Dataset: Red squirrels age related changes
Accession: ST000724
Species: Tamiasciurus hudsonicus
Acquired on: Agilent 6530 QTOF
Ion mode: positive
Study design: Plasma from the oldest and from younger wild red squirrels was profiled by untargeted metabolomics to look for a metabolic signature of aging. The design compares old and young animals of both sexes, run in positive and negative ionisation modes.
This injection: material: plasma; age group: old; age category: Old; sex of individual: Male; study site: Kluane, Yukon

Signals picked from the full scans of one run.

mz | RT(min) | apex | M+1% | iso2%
213.147 | 14.82 | 2.8e4 | - | -
192.139 | 14.84 | 9.0e4 | 15 | -
214.122 | 14.84 | 2.5e4 | 14 | -
253.142 | 15.22 | 1.9e5 | 13 | 2
213.149 | 15.22 | 8.2e4 | 12 | 2
155.571 | 15.23 | 2.5e4 | 17 | -
369.153 | 15.33 | 1.9e4 | 21 | -
362.255 | 15.34 | 1.0e5 | 19 | 4
158.154 | 15.44 | 2.6e4 | 12 | -
179.107 | 15.71 | 5.2e4 | 12 | 1
277.142 | 15.93 | 2.3e4 | 15 | 6
228.196 | 16.31 | 2.4e4 | 15 | -
282.205 | 16.32 | 2.1e4 | 20 | 3
141.959 | 16.33 | 4.2e4 | - | -
409.163 | 16.64 | 2.9e4 | 25 | 5
175.112 | 16.83 | 3.6e4 | 14 | -
267.158 | 17.09 | 3.0e4 | 14 | -
276.200 | 17.26 | 1.9e4 | 20 | 7
300.200 | 17.46 | 5.2e4 | 20 | 7
333.169 | 17.48 | 2.1e4 | 20 | -
195.102 | 17.54 | 2.8e5 | 11 | 1
167.070 | 17.54 | 3.4e4 | 11 | -
386.291 | 17.61 | 1.4e5 | 23 | 4
390.286 | 17.64 | 8.9e4 | 23 | 4
922.010 | 17.86 | 1.3e5 | 13 | 3
121.051 | 17.86 | 8.3e4 | 7 | -
405.265 | 17.98 | 4.6e4 | 27 | 5
291.158 | 17.98 | 3.9e4 | 19 | -
815.335 | 18.04 | 1.0e5 | 15 | -
815.085 | 18.04 | 1.0e5 | 80 | -
814.836 | 18.04 | 5.5e4 | - | -
815.835 | 18.04 | 5.0e4 | 10 | -
356.280 | 18.06 | 3.3e4 | 23 | 4
239.163 | 18.15 | 4.1e4 | 14 | -
337.106 | 18.33 | 4.2e4 | 20 | -
239.163 | 18.34 | 2.0e4 | 16 | -
554.248 | 18.50 | 4.0e4 | 31 | 12
533.326 | 18.50 | 3.3e4 | 31 | -
538.282 | 18.51 | 1.1e5 | 29 | 10
462.268 | 18.51 | 4.5e4 | 31 | 10
498.290 | 18.52 | 2.1e5 | 30 | 9
480.279 | 18.52 | 1.1e5 | 28 | 10
516.299 | 18.52 | 3.1e4 | 30 | 12
459.200 | 18.59 | 1.8e5 | 24 | 5
137.060 | 18.59 | 8.9e4 | 9 | 1
454.244 | 18.59 | 7.4e4 | 26 | 6
313.093 | 18.59 | 2.3e4 | 21 | -
261.186 | 18.59 | 2.3e4 | 18 | -
437.205 | 18.60 | 1.4e5 | 26 | 5
415.213 | 18.60 | 9.5e4 | 26 | 5
432.239 | 18.60 | 4.2e4 | 28 | 6
716.419 | 18.60 | 3.2e4 | 46 | 16
404.302 | 18.60 | 3.2e4 | 24 | 4
238.089 | 18.60 | 2.2e4 | 29 | -
302.216 | 18.60 | 1.1e5 | 19 | 6
477.300 | 18.77 | 2.1e4 | 28 | -
237.148 | 18.78 | 3.7e4 | 15 | -
580.370 | 19.01 | 1.2e5 | 30 | 7
191.180 | 19.02 | 4.6e4 | 15 | 1
209.190 | 19.02 | 3.4e4 | 14 | -
249.183 | 19.03 | 9.4e4 | 15 | -
223.206 | 19.03 | 2.4e4 | 16 | -
135.117 | 19.03 | 2.0e4 | 14 | -
370.296 | 19.18 | 3.1e4 | 24 | 5
249.183 | 19.28 | 7.9e4 | 16 | -
191.180 | 19.28 | 3.6e4 | 17 | -
209.191 | 19.29 | 2.4e4 | 17 | -
418.318 | 19.43 | 3.2e5 | 24 | 4
461.216 | 19.43 | 8.4e4 | 25 | 5
439.234 | 19.43 | 3.4e4 | - | -
137.060 | 19.43 | 3.3e4 | 9 | -
456.260 | 19.43 | 2.2e4 | 31 | -
299.201 | 19.47 | 4.4e4 | 23 | 4
331.189 | 19.52 | 3.0e4 | 20 | -
445.332 | 19.69 | 6.7e4 | 32 | 6
503.335 | 19.69 | 4.9e4 | 30 | 7
331.189 | 19.77 | 3.5e4 | 22 | -
359.240 | 19.82 | 3.6e4 | 20 | -
235.170 | 19.86 | 2.1e4 | 19 | -
261.147 | 19.86 | 2.8e4 | 16 | -
481.354 | 20.03 | 5.5e5 | 30 | 6
503.336 | 20.03 | 2.2e5 | 30 | 6
983.680 | 20.03 | 1.2e5 | 62 | 21
565.306 | 20.04 | 2.8e4 | 33 | 10
261.147 | 20.12 | 1.9e4 | 18 | -
464.284 | 20.16 | 2.7e4 | 34 | 11
432.333 | 20.20 | 2.7e4 | 31 | 7
281.173 | 20.21 | 4.9e5 | 14 | 2
259.191 | 20.21 | 7.0e4 | 16 | -
129.055 | 20.21 | 6.8e4 | 7 | 1
147.065 | 20.21 | 5.6e4 | 8 | 2
539.355 | 20.21 | 2.4e4 | 32 | 8
241.181 | 20.23 | 1.9e4 | 16 | -
335.220 | 20.26 | 7.5e4 | 19 | -
263.163 | 20.26 | 4.7e4 | 16 | -
125.987 | 20.32 | 9.4e4 | - | -
84.960 | 20.34 | 3.5e4 | - | -
337.236 | 20.41 | 3.7e4 | 20 | 5
409.221 | 20.42 | 2.6e4 | 24 | -
421.221 | 20.54 | 4.1e4 | 24 | -
426.322 | 20.60 | 6.1e4 | 28 | -
373.275 | 20.61 | 1.8e5 | 26 | 4
431.278 | 20.61 | 1.5e5 | 26 | -
839.565 | 20.61 | 1.3e5 | 50 | 16
817.582 | 20.61 | 1.1e5 | 51 | 15
355.264 | 20.61 | 8.8e4 | 30 | 5
391.285 | 20.61 | 2.6e4 | 26 | 6
224.125 | 20.61 | 2.5e4 | 31 | -
365.137 | 20.62 | 2.0e4 | 24 | -
317.211 | 20.71 | 2.5e4 | 23 | -
301.142 | 20.81 | 1.1e5 | 18 | 3
279.162 | 20.81 | 2.8e4 | 16 | -
289.155 | 20.86 | 2.8e5 | 13 | -
267.173 | 20.86 | 2.0e5 | 13 | -
446.348 | 20.86 | 6.1e4 | 27 | 5
555.319 | 20.86 | 2.3e4 | 27 | -
211.110 | 20.86 | 2.0e4 | 10 | -
335.126 | 20.88 | 4.0e4 | 22 | 4
339.251 | 20.89 | 3.7e4 | 26 | 4
301.142 | 20.96 | 1.0e5 | 18 | 2
279.163 | 20.96 | 2.3e4 | 18 | -
447.312 | 20.97 | 3.0e4 | 31 | 7
315.196 | 21.02 | 3.2e4 | 23 | -
337.178 | 21.02 | 2.6e4 | 23 | -
239.165 | 21.11 | 2.8e4 | 16 | -
424.343 | 21.14 | 3.0e4 | 29 | 5
970.940 | 21.17 | 3.6e4 | - | -
356.280 | 21.26 | 6.0e4 | - | -
265.178 | 21.28 | 1.4e5 | 15 | 2
183.174 | 21.28 | 4.0e4 | 13 | -
243.196 | 21.28 | 3.4e4 | 17 | -
357.205 | 21.29 | 3.0e4 | 23 | 5
339.251 | 21.30 | 6.5e4 | 19 | -
309.204 | 21.30 | 2.0e4 | 21 | -
400.343 | 21.41 | 6.3e4 | 24 | 5
141.959 | 21.42 | 2.1e4 | - | -
293.209 | 21.45 | 2.2e4 | 17 | -
370.296 | 21.46 | 2.9e4 | 24 | -
269.209 | 21.47 | 2.9e4 | 18 | -
295.224 | 21.54 | 2.9e4 | 19 | -
493.362 | 21.55 | 1.9e4 | 27 | 6
339.194 | 21.56 | 5.8e4 | 23 | 5
313.236 | 21.57 | 2.0e4 | 16 | -
426.359 | 21.58 | 1.5e5 | 28 | 6
319.225 | 21.60 | 1.2e5 | 20 | 4
279.232 | 21.60 | 8.8e4 | 20 | -
317.210 | 21.61 | 3.5e4 | 20 | -
468.310 | 21.65 | 1.1e5 | 24 | 5
490.292 | 21.65 | 5.3e4 | 24 | 7
125.986 | 21.67 | 8.8e4 | - | -
295.226 | 21.71 | 5.8e4 | 21 | -
335.220 | 21.71 | 2.2e5 | 20 | -
518.325 | 21.71 | 1.0e5 | 28 | 6
540.307 | 21.71 | 5.4e4 | 30 | -
277.216 | 21.71 | 2.8e4 | 21 | -
445.294 | 21.74 | 4.0e4 | 26 | 6
387.289 | 21.74 | 2.2e4 | 29 | -
429.298 | 21.75 | 7.5e4 | 27 | -
371.294 | 21.75 | 2.3e4 | 32 | -
84.960 | 21.76 | 3.4e4 | - | -
494.324 | 21.77 | 1.9e4 | - | -
143.960 | 21.78 | 1.9e4 | - | -
309.205 | 21.79 | 2.2e5 | 17 | -
297.243 | 21.79 | 3.0e4 | - | -
199.169 | 21.79 | 3.0e4 | 15 | -
319.225 | 21.80 | 1.3e5 | 20 | -
357.279 | 21.81 | 5.8e4 | 26 | -
415.283 | 21.81 | 5.1e4 | 25 | 7
321.241 | 21.83 | 2.0e5 | - | -
380.257 | 21.83 | 9.1e4 | 22 | 4
281.247 | 21.83 | 2.1e4 | 21 | -
361.236 | 21.84 | 5.1e4 | 24 | -
343.225 | 21.84 | 2.4e4 | 22 | 10
280.159 | 21.84 | 2.4e4 | 17 | -
339.159 | 21.84 | 2.2e4 | 22 | -
385.203 | 21.86 | 5.8e4 | 21 | -
363.222 | 21.86 | 3.7e4 | 20 | 8
518.326 | 21.87 | 8.5e5 | 29 | 5
540.308 | 21.87 | 4.7e5 | 27 | -
278.640 | 21.87 | 6.9e4 | 27 | -
482.325 | 21.87 | 3.0e4 | 28 | -
537.302 | 21.87 | 2.4e4 | 62 | -
780.428 | 21.92 | 2.1e5 | - | -
782.427 | 21.92 | 3.0e4 | 24 | 8
373.236 | 21.95 | 5.8e4 | 23 | 5
431.316 | 21.96 | 4.7e4 | 30 | 8
453.300 | 21.96 | 2.3e4 | 34 | -
125.986 | 21.97 | 7.8e4 | - | -
319.225 | 21.97 | 5.5e4 | 21 | -
84.960 | 21.97 | 3.2e4 | - | -
542.323 | 22.01 | 5.1e5 | 28 | -
279.647 | 22.01 | 1.1e5 | 29 | -
539.312 | 22.01 | 5.2e4 | 62 | -
288.634 | 22.01 | 2.3e4 | 33 | -
798.976 | 22.01 | 2.3e4 | 87 | -
801.984 | 22.01 | 1.9e4 | 100 | -
520.340 | 22.02 | 2.0e6 | 30 | 6
544.340 | 22.04 | 4.0e5 | 30 | 6
482.325 | 22.04 | 2.7e5 | 25 | 4
478.293 | 22.04 | 1.5e5 | 25 | 5
566.322 | 22.04 | 8.2e4 | 31 | -
341.210 | 22.04 | 2.0e4 | 25 | -
504.307 | 22.05 | 7.1e4 | 25 | 5
568.339 | 22.05 | 3.9e4 | 32 | -
500.276 | 22.05 | 2.8e4 | 32 | -
291.647 | 22.05 | 2.6e4 | 32 | -
382.272 | 22.05 | 2.6e4 | 23 | -
502.294 | 22.07 | 7.2e4 | 29 | -
385.292 | 22.07 | 2.3e4 | 23 | -
257.211 | 22.07 | 2.6e4 | 17 | -
279.194 | 22.08 | 1.1e5 | 18 | -
416.374 | 22.09 | 2.3e5 | 25 | 5
143.959 | 22.09 | 2.6e4 | - | -
398.363 | 22.09 | 2.3e4 | - | -
184.985 | 22.09 | 2.1e4 | 8 | 41
321.240 | 22.10 | 3.1e5 | 19 | -
429.319 | 22.10 | 9.5e4 | 24 | 6
281.247 | 22.10 | 6.7e4 | 18 | -
337.235 | 22.10 | 5.2e4 | 19 | -
299.258 | 22.10 | 3.7e4 | 21 | -
473.345 | 22.11 | 1.1e5 | 25 | 6
468.390 | 22.11 | 2.5e4 | 30 | -
279.647 | 22.12 | 9.9e4 | 7 | -
517.372 | 22.12 | 5.4e4 | 30 | -
288.634 | 22.12 | 2.2e4 | 33 | -
542.323 | 22.12 | 6.1e5 | 29 | -
539.314 | 22.12 | 7.3e4 | 58 | -
798.979 | 22.12 | 3.7e4 | 91 | -
548.300 | 22.12 | 2.6e4 | 57 | -
520.341 | 22.14 | 3.9e6 | 31 | 6
544.340 | 22.17 | 6.8e5 | 30 | 5
997.625 | 22.17 | 1.3e5 | 56 | -
568.339 | 22.17 | 5.5e4 | - | -
478.294 | 22.17 | 3.5e5 | 24 | 4
566.322 | 22.17 | 6.8e4 | 30 | -
502.294 | 22.18 | 1.3e5 | - | -
500.275 | 22.18 | 4.3e4 | 30 | -
973.626 | 22.18 | 3.6e4 | 52 | 18
526.294 | 22.18 | 2.1e4 | - | -
496.341 | 22.19 | 1.4e6 | 27 | 5
991.671 | 22.19 | 1.8e5 | 54 | 16
283.263 | 22.19 | 3.3e4 | 21 | -
527.308 | 22.19 | 2.5e4 | 49 | -
518.322 | 22.20 | 2.8e5 | 25 | -
534.353 | 22.20 | 2.0e4 | - | -
524.285 | 22.20 | 2.0e4 | - | -
323.256 | 22.21 | 6.6e4 | 19 | -
267.647 | 22.21 | 3.9e4 | 30 | -
508.340 | 22.22 | 5.1e4 | - | -
415.214 | 22.23 | 7.8e4 | 22 | -
507.330 | 22.23 | 2.0e4 | - | -
546.358 | 22.24 | 1.0e5 | 31 | -
84.960 | 22.25 | 2.6e4 | - | -
551.356 | 22.25 | 2.3e4 | - | -
125.986 | 22.26 | 6.8e4 | - | -
184.986 | 22.26 | 2.3e4 | 9 | 40
595.382 | 22.26 | 2.2e4 | 41 | 11
347.259 | 22.26 | 2.0e4 | 25 | -
321.241 | 22.27 | 2.7e5 | 19 | -
387.251 | 22.27 | 1.1e5 | 23 | 5
281.247 | 22.27 | 4.6e4 | - | -
143.959 | 22.27 | 2.9e4 | - | -
365.269 | 22.27 | 2.6e4 | - | -
299.258 | 22.27 | 3.4e4 | 20 | -
311.222 | 22.27 | 3.3e4 | - | -
639.408 | 22.27 | 2.1e4 | 37 | -
267.648 | 22.28 | 9.1e4 | 26 | -
518.323 | 22.29 | 6.7e5 | 26 | -
515.313 | 22.29 | 8.0e4 | 55 | -
762.978 | 22.29 | 4.4e4 | 78 | -
496.341 | 22.31 | 4.0e6 | 29 | 5
991.674 | 22.31 | 3.0e6 | 57 | 19
949.626 | 22.33 | 2.2e4 | 49 | 16
522.357 | 22.34 | 4.6e5 | 28 | -
454.294 | 22.34 | 4.8e4 | 25 | 5
546.357 | 22.36 | 5.2e5 | 30 | 6
480.310 | 22.36 | 3.9e4 | 24 | -
540.321 | 22.36 | 2.2e4 | 59 | -
568.339 | 22.37 | 1.4e5 | 31 | -
292.656 | 22.37 | 2.8e4 | 31 | -
504.311 | 22.37 | 3.1e4 | 36 | -
570.357 | 22.39 | 2.6e5 | 32 | 7
592.339 | 22.39 | 1.3e5 | 33 | -
125.987 | 22.39 | 5.2e4 | - | -
143.960 | 22.39 | 2.9e4 | - | -
184.986 | 22.39 | 2.4e4 | 7 | 39
304.656 | 22.39 | 2.2e4 | 35 | -
84.960 | 22.39 | 2.1e4 | - | -
528.314 | 22.40 | 6.2e4 | - | -
429.307 | 22.40 | 4.5e4 | - | -
371.295 | 22.40 | 2.9e4 | 27 | -
529.332 | 22.40 | 2.6e4 | 26 | -
544.339 | 22.42 | 6.3e5 | 29 | -
541.329 | 22.42 | 7.0e4 | 58 | -
802.001 | 22.42 | 3.4e4 | 97 | -
522.357 | 22.43 | 3.6e6 | 31 | 6
480.310 | 22.46 | 2.5e5 | 25 | 4
502.292 | 22.47 | 4.5e4 | 26 | -
289.642 | 22.47 | 2.7e4 | 36 | -
280.656 | 22.47 | 8.4e4 | 29 | -
367.190 | 22.50 | 3.1e4 | 21 | 37
518.323 | 22.50 | 2.7e4 | 31 | -
572.371 | 22.51 | 4.0e4 | 36 | -
594.352 | 22.51 | 3.0e4 | 33 | 12
535.332 | 22.52 | 2.0e4 | 43 | -
510.357 | 22.52 | 7.6e5 | 27 | 5
532.339 | 22.52 | 4.7e5 | 27 | 5
377.267 | 22.52 | 1.7e5 | 22 | 4
274.656 | 22.52 | 4.7e4 | 30 | -
355.284 | 22.52 | 3.2e4 | - | -
529.328 | 22.52 | 2.0e4 | 60 | -
512.463 | 22.53 | 3.0e4 | 32 | -
548.372 | 22.56 | 3.1e5 | 30 | 6
482.361 | 22.56 | 8.1e4 | 27 | -
504.342 | 22.56 | 5.0e4 | 27 | 34
570.354 | 22.57 | 2.3e5 | 31 | -
293.663 | 22.57 | 3.0e4 | 32 | -
317.179 | 22.57 | 3.0e4 | 20 | -
279.232 | 22.58 | 6.6e4 | 21 | -
335.152 | 22.58 | 3.4e4 | 20 | 35
337.271 | 22.59 | 4.4e4 | 20 | -
420.775 | 22.59 | 1.9e4 | 48 | -
524.373 | 22.61 | 1.2e6 | 30 | 6
546.355 | 22.61 | 5.3e5 | 28 | -
281.663 | 22.61 | 7.2e4 | 28 | -
543.344 | 22.61 | 3.3e4 | 60 | -
536.371 | 22.62 | 2.7e4 | 32 | -
482.328 | 22.62 | 4.4e4 | - | -
335.257 | 22.62 | 3.6e4 | 22 | -
508.378 | 22.64 | 1.9e5 | 28 | 7
530.360 | 22.64 | 1.3e5 | 34 | -
184.985 | 22.64 | 3.2e4 | 8 | 41
125.986 | 22.65 | 5.9e4 | - | -
84.960 | 22.65 | 2.3e4 | - | -
269.227 | 22.66 | 5.1e4 | 21 | -
353.266 | 22.66 | 4.0e4 | 21 | -
143.959 | 22.66 | 3.8e4 | - | -
442.301 | 22.66 | 3.6e4 | - | -
282.279 | 22.66 | 2.4e4 | - | -
321.240 | 22.66 | 2.3e4 | - | -
419.316 | 22.67 | 3.0e4 | 28 | -
964.660 | 22.67 | 2.9e4 | 59 | 21
281.663 | 22.67 | 8.0e4 | 29 | -
805.024 | 22.68 | 3.4e4 | 87 | -
552.331 | 22.68 | 3.3e4 | 57 | -
524.372 | 22.70 | 3.1e6 | 31 | 6
482.325 | 22.72 | 1.2e5 | 24 | 5
543.344 | 22.72 | 6.9e4 | 60 | -
504.307 | 22.72 | 2.4e4 | 25 | -
290.649 | 22.72 | 2.3e4 | 32 | -
421.783 | 22.74 | 2.9e4 | 51 | -
305.247 | 22.74 | 2.7e4 | 22 | -
546.355 | 22.75 | 1.6e6 | 31 | 6
357.301 | 22.75 | 3.3e4 | 25 | -
379.284 | 22.76 | 4.9e5 | 21 | 3
281.248 | 22.76 | 2.5e4 | 23 | -
572.371 | 22.77 | 5.9e5 | 30 | 7
550.389 | 22.77 | 2.5e5 | 30 | 6
599.436 | 22.77 | 4.1e4 | 46 | -
508.344 | 22.77 | 2.3e4 | 31 | -
337.169 | 22.77 | 9.6e4 | 19 | 40
319.195 | 22.77 | 7.5e4 | 18 | -
325.212 | 22.78 | 1.9e4 | - | -
125.986 | 22.82 | 6.4e4 | 5 | -
508.376 | 22.82 | 2.0e4 | 37 | -
466.331 | 22.83 | 5.6e4 | 30 | -
469.332 | 22.83 | 5.5e4 | 32 | -
143.959 | 22.84 | 5.3e4 | - | -
184.985 | 22.84 | 4.4e4 | 7 | 37
84.960 | 22.84 | 2.7e4 | - | -
145.954 | 22.84 | 1.9e4 | 11 | 14
538.389 | 22.85 | 1.0e5 | 31 | -
560.371 | 22.85 | 6.7e4 | 33 | 9
532.376 | 22.88 | 2.5e5 | 28 | 5
395.222 | 22.88 | 1.0e5 | 22 | 40
510.393 | 22.88 | 1.0e5 | 29 | 6
468.346 | 22.88 | 6.9e4 | - | -
295.195 | 22.88 | 5.2e4 | 17 | -
336.222 | 22.88 | 4.3e4 | - | -
732.480 | 22.88 | 3.3e4 | 40 | 14
354.196 | 22.88 | 2.8e4 | 24 | 42
551.435 | 22.88 | 2.3e4 | - | -
490.329 | 22.88 | 2.3e4 | - | -
379.218 | 22.88 | 2.3e4 | 38 | -
518.325 | 22.88 | 2.1e4 | - | -
569.385 | 22.90 | 8.2e4 | 35 | 12
585.379 | 22.91 | 1.2e5 | 34 | 12
567.371 | 22.95 | 5.3e4 | 34 | -
583.366 | 22.96 | 3.0e5 | 33 | -
380.211 | 22.97 | 1.1e5 | 22 | 40
321.211 | 22.97 | 9.2e4 | 20 | -
931.707 | 22.97 | 6.3e4 | 64 | -
546.356 | 22.97 | 6.1e4 | - | -
603.466 | 22.97 | 5.7e4 | 37 | 12
364.208 | 22.97 | 4.6e4 | 33 | -
703.565 | 22.97 | 4.1e4 | 47 | 12
332.293 | 22.97 | 3.6e4 | - | -
327.228 | 22.97 | 2.7e4 | 20 | -
310.310 | 22.97 | 2.5e4 | - | -
339.184 | 22.97 | 2.5e4 | 21 | 43
